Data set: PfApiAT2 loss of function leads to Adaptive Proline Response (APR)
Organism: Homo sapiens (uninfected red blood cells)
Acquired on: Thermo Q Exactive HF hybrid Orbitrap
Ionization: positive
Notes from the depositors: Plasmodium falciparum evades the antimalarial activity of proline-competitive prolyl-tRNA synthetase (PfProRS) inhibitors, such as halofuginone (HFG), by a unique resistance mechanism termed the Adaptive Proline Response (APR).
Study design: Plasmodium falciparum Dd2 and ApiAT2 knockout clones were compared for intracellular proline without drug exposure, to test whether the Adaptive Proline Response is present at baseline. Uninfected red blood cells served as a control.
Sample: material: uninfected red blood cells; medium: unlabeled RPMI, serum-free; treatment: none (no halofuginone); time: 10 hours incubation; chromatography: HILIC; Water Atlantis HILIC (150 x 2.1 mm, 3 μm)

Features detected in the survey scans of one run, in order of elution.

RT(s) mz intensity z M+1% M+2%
23 236.070 5.8e5 1 8 -
23 77.038 4.3e5 - - -
23 170.026 3.4e5 - - -
23 212.074 1.2e6 1 9 21
23 210.058 4.6e5 1 11 -
23 101.071 4.4e5 - - -
23 196.169 1.5e6 1 13 -
23 118.065 1.2e6 1 8 -
23 163.133 1.2e6 1 11 -
23 104.107 5.6e5 - - -
23 75.100 5.2e5 - - -
23 100.112 2.2e5 - - -
23 194.154 2.0e5 1 18 -
23 90.977 2.0e5 - - -
26 114.092 3.7e5 - - -
26 144.982 4.2e5 - - -
32 296.045 9.2e5 - - -
36 130.159 1.0e6 - - -
37 102.128 1.0e6 - - -
41 130.159 6.9e5 - - -
41 294.951 2.1e5 - - -
43 130.159 7.6e5 - - -
43 346.222 2.3e5 - - -
43 272.969 4.2e5 - - -
43 144.982 3.7e5 - - -
45 130.159 7.1e5 - - -
47 100.076 4.1e5 - - -
50 100.076 3.9e5 - - -
52 171.149 5.1e5 - - -
52 123.081 3.1e5 - - -
53 100.076 4.3e5 - - -
54 114.092 4.0e5 - - -
54 100.076 5.1e5 - - -
55 144.982 3.1e5 - - -
56 100.076 4.4e5 - - -
59 144.982 3.0e5 1 6 -
59 250.987 1.2e6 - - -
59 265.003 4.7e5 - - -
59 100.076 4.4e5 - - -
59 130.159 6.9e5 - - -
60 195.088 2.4e5 - - -
61 130.159 6.1e5 - - -
64 100.076 4.6e5 - - -
66 114.092 4.0e5 - - -
68 163.133 1.1e6 - - -
68 158.154 3.8e5 - - -
71 369.351 9.8e5 1 30 5
72 275.258 3.7e5 1 19 -
72 292.284 2.0e5 1 20 -
72 107.070 2.3e5 - - -
75 364.341 7.0e5 1 21 -
75 296.045 2.8e5 - - -
75 336.310 5.1e5 1 20 -
76 421.222 3.5e5 1 22 -
76 416.267 2.9e5 1 21 -
76 319.284 4.5e5 1 19 -
77 130.159 6.8e5 - - -
77 100.076 5.6e5 1 6 -
77 230.140 4.5e5 - - -
77 83.060 3.0e5 - - -
77 228.195 2.9e5 1 14 -
77 166.097 2.5e5 - - -
77 97.065 2.4e5 - - -
77 169.086 2.3e5 - - -
77 151.096 2.1e5 - - -
77 118.065 5.1e5 - - -
79 185.115 3.9e5 - - -
79 130.159 5.7e5 - - -
79 146.081 3.5e5 - - -
80 130.159 6.0e5 - - -
80 195.123 2.1e5 - - -
80 408.368 4.2e5 - - -
81 164.092 3.8e5 - - -
81 125.071 2.0e5 - - -
82 265.003 1.1e6 - - -
83 465.249 3.3e5 1 20 -
83 272.969 2.5e5 - - -
84 380.336 4.0e5 1 23 -
85 460.293 4.2e5 - - -
85 100.076 3.9e5 - - -
85 146.081 2.3e5 - - -
85 363.310 2.0e5 - - -
85 385.178 3.0e5 1 23 -
85 369.351 2.3e5 1 36 -
86 473.957 2.0e5 - - -
88 371.162 3.6e5 - - -
88 357.146 2.5e5 - - -
88 424.363 6.5e5 1 27 6
88 504.320 3.9e5 1 24 -
88 452.394 3.2e5 1 26 -
90 114.092 2.9e5 - - -
91 130.159 4.0e5 - - -
91 100.076 3.7e5 - - -
92 429.318 3.0e5 1 23 -
93 130.159 4.3e5 - - -
95 259.169 2.2e5 1 18 -
95 130.159 4.2e5 - - -
96 197.081 2.5e5 1 11 -
97 73.715 2.1e5 - - -
97 73.827 3.6e5 - - -
